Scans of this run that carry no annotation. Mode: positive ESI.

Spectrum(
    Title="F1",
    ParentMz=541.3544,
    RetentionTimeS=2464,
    mz_values=[541.3488, 538.3895, 235.2128, 213.9693, 505.1193, 410.2449, 539.3804, 208.0266, 408.2533, 373.2701, 122.0953, 146.1295, 478.2935, 256.2056, 389.3640, 529.2855, 539.3376, 495.3462],
    intensity_values=[100, 33, 23, 21, 19, 19, 19, 18, 18, 18, 17, 17, 17, 16, 16, 16, 16, 16]
)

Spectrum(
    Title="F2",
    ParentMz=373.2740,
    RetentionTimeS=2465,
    mz_values=[373.2711, 136.0480, 370.4013, 105.0710, 301.2245, 245.1687, 268.9840, 355.0772, 371.3074, 171.0810, 371.1519, 216.1306, 233.1674, 357.0688, 370.3018, 145.1765, 137.1778, 285.0037],
    intensity_values=[100, 25, 25, 23, 22, 20, 20, 20, 20, 19, 19, 18, 18, 18, 18, 17, 17, 17]
)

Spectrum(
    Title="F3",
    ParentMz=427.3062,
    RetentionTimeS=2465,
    mz_values=[427.3065, 425.2968, 424.3388, 356.2009, 415.2231, 45.9125, 117.0627, 151.0458, 133.0493, 149.0439, 299.2395, 311.2798, 397.4828, 186.0898, 239.0904, 150.0504, 167.0570, 408.3849],
    intensity_values=[100, 58, 33, 26, 25, 24, 23, 23, 22, 20, 20, 20, 19, 18, 18, 18, 18, 18]
)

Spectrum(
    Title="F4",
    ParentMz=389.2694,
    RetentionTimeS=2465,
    mz_values=[149.0216, 218.1147, 378.2320, 295.2447, 194.9955, 108.0422, 160.0900, 304.2040, 264.0680, 261.2057, 387.2372, 222.0686, 344.2014, 360.9539, 334.1360, 387.2690, 326.3866],
    intensity_values=[100, 79, 77, 75, 72, 70, 70, 70, 67, 65, 61, 53, 49, 46, 42, 40, 18]
)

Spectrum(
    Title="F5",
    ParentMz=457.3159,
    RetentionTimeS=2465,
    mz_values=[455.3303, 454.3569, 347.1524, 289.1420, 230.2670, 413.2759, 220.0665, 427.2651, 239.1734, 137.0603, 321.1686, 290.1443, 322.2317, 301.2211, 319.1579, 195.1316, 202.1167, 233.1310],
    intensity_values=[100, 38, 35, 33, 30, 30, 29, 29, 28, 28, 27, 26, 26, 25, 25, 24, 24, 23]
)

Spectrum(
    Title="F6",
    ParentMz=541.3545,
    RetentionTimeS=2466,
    mz_values=[539.4194, 227.0410, 325.2234, 539.3448, 310.2175, 537.5862, 513.9683, 275.0559, 176.0807, 386.2423, 510.3359, 186.9835, 314.2274, 217.8680, 283.2605, 184.0712, 245.1531, 286.0087],
    intensity_values=[100, 98, 78, 76, 75, 65, 58, 52, 51, 51, 51, 48, 48, 47, 45, 44, 44, 43]
)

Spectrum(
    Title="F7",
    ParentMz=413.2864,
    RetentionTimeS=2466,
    mz_values=[413.2848, 253.1047, 411.2497, 136.0759, 104.0500, 199.1277, 329.0943, 285.9986, 325.2162, 411.3539, 344.2199, 360.1457, 307.2052, 347.3377, 370.2215, 410.2974, 314.1605, 317.1429],
    intensity_values=[100, 23, 23, 22, 22, 17, 17, 16, 16, 16, 15, 15, 15, 15, 14, 14, 14, 13]
)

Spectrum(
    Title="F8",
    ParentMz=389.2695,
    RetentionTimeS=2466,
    mz_values=[389.2644, 387.2845, 149.0192, 347.2265, 357.1926, 238.2853, 267.1702, 108.0438, 321.1687, 297.1650, 291.1816, 387.3220, 372.2832, 122.0579, 272.0000, 214.1585, 253.8932, 262.2547],
    intensity_values=[100, 28, 21, 19, 19, 17, 17, 16, 16, 15, 15, 13, 13, 12, 11, 11, 11, 10]
)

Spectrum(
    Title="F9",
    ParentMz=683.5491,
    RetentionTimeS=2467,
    mz_values=[353.2671, 354.2668, 681.5130, 681.4493, 355.2869, 353.7064, 232.2696, 355.2741, 171.1151, 287.1973, 553.1606, 133.0674, 349.1978, 389.3409, 557.0313, 345.1546, 306.7386, 287.1723],
    intensity_values=[100, 12, 7, 7, 6, 5, 5, 5, 4, 4, 4, 4, 4, 4, 4, 4, 4, 4]
)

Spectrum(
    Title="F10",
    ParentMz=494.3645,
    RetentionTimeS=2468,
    mz_values=[201.1128, 216.1379, 202.1198, 475.3916, 217.1442, 161.0202, 238.1642, 491.2253, 218.1502, 333.2390, 171.0708, 291.1888, 492.3347, 162.0845, 109.1009, 138.0857, 260.1817, 105.0670],
    intensity_values=[100, 58, 44, 44, 43, 33, 32, 31, 29, 28, 28, 28, 27, 26, 25, 25, 25, 25]
)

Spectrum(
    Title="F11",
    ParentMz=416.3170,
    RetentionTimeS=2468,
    mz_values=[416.3116, 413.2829, 217.1351, 179.2065, 136.0807, 123.0954, 154.0533, 394.2150, 201.0835, 302.9987, 374.3130, 286.9822, 413.3251, 147.1196, 413.2525, 290.1277, 349.1757, 207.0614],
    intensity_values=[100, 15, 15, 13, 13, 12, 12, 12, 11, 11, 11, 10, 10, 10, 10, 9, 9, 9]
)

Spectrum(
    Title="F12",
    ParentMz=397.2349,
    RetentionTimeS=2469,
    mz_values=[397.2341, 395.2596, 394.3424, 379.3208, 395.3526, 90.0968, 121.1020, 116.1051, 331.1874, 132.0987, 330.2831, 308.3747, 395.2068, 394.1834, 256.1298, 110.0608, 114.0929, 137.0826],
    intensity_values=[100, 61, 26, 24, 23, 16, 16, 15, 15, 15, 15, 14, 14, 14, 14, 13, 13, 13]
)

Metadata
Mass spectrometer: maXis
Run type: medium control
Material: plant feed
Dose: 8 mg per 100 uL
Dataset: Autism MIA mouse model 20140808
